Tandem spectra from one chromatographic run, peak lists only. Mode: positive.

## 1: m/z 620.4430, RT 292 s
540.0057 : 3 / 620.4428 : 100

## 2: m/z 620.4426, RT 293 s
540.0057 : 4 / 620.4430 : 100

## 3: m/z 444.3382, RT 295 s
179.0686 : 2 / 259.0322 : 3 / 315.0970 : 4 /
333.1059 : 3 / 389.1706 : 9 / 444.3386 : 100

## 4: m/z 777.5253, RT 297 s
315.0965 : 2 / 355.2822 : 84 / 356.2858 : 21 /
357.2904 : 3 / 359.3073 : 3 / 389.1718 : 3 /
423.2521 : 3 / 445.2330 : 100 / 446.2368 : 23 /
447.2408 : 3

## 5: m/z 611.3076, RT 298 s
89.0556 : 5 / 117.0858 : 1 / 127.1501 : 2 /
133.0812 : 5 / 177.1083 : 3 / 221.1344 : 1 /
311.2533 : 3 / 325.1999 : 1 / 415.2544 : 1 /
553.4230 : 2 / 597.4578 : 3 / 608.3846 : 1 /
609.3935 : 1 / 611.3084 : 100

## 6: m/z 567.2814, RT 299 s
89.0541 : 3 / 133.0835 : 9 / 177.1106 : 6 /
179.1272 : 1 / 221.1243 : 2 / 371.2327 : 6 /
384.3393 : 4 / 487.3570 : 4 / 488.3693 : 3 /
553.4357 : 3 / 554.4300 : 1 / 564.3618 : 4 /
565.3701 : 3 / 567.2814 : 100

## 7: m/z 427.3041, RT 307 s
163.1472 : 4 / 179.0703 : 7 / 197.1330 : 5 /
225.0786 : 19 / 226.0786 : 3 / 243.0888 : 5 /
309.2801 : 46 / 309.3210 : 3 / 310.2809 : 9 /
393.3670 : 3 / 409.3521 : 4 / 411.3711 : 10 /
425.2677 : 4 / 427.3036 : 100

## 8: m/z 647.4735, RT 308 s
284.1664 : 1 / 333.2014 : 1 / 337.1062 : 59 /
338.1060 : 4 / 399.2059 : 1 / 403.3499 : 1 /
439.3466 : 1 / 458.3440 : 1 / 644.3849 : 2 /
644.5267 : 2 / 645.4165 : 4 / 645.4600 : 4 /
645.5539 : 2 / 647.4695 : 100

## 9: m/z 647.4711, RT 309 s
166.0911 : 1 / 191.1111 : 1 / 281.2516 : 1 /
319.2162 : 1 / 337.1041 : 43 / 338.1100 : 4 /
354.2362 : 1 / 365.1339 : 1 / 644.4381 : 2 /
644.9595 : 2 / 645.3431 : 1 / 645.3989 : 3 /
645.4365 : 4 / 647.4706 : 100

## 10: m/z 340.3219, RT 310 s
76.0707 : 59 / 97.0961 : 5 / 104.0614 : 6 /
123.0806 : 6 / 163.0734 : 55 / 216.1434 : 8 /
296.2952 : 7 / 297.1548 : 6 / 320.3036 : 7 /
322.3107 : 31 / 323.3073 : 16 / 338.1071 : 50 /
338.3503 : 10 / 340.3204 : 100

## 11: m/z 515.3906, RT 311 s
97.0947 : 1 / 177.0273 : 1 / 185.1125 : 1 /
281.2351 : 1 / 371.2546 : 1 / 397.2693 : 5 /
398.2787 : 2 / 411.2831 : 2 / 471.1290 : 1 /
480.3014 : 1 / 512.3445 : 2 / 513.3035 : 2 /
513.3556 : 11 / 515.3914 : 100

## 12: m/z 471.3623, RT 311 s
93.0663 : 2 / 133.0935 : 2 / 169.0863 : 2 /
189.1064 : 2 / 245.1325 : 2 / 305.2477 : 2 /
343.2187 : 2 / 357.2500 : 2 / 425.3400 : 2 /
451.3099 : 2 / 453.3428 : 7 / 454.3456 : 2 /
469.3294 : 6 / 471.3641 : 100

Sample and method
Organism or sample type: Homo sapiens
Acquired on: maXis
This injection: material: skin; clinical group: healthy
Title: DrugMetabolism
MassIVE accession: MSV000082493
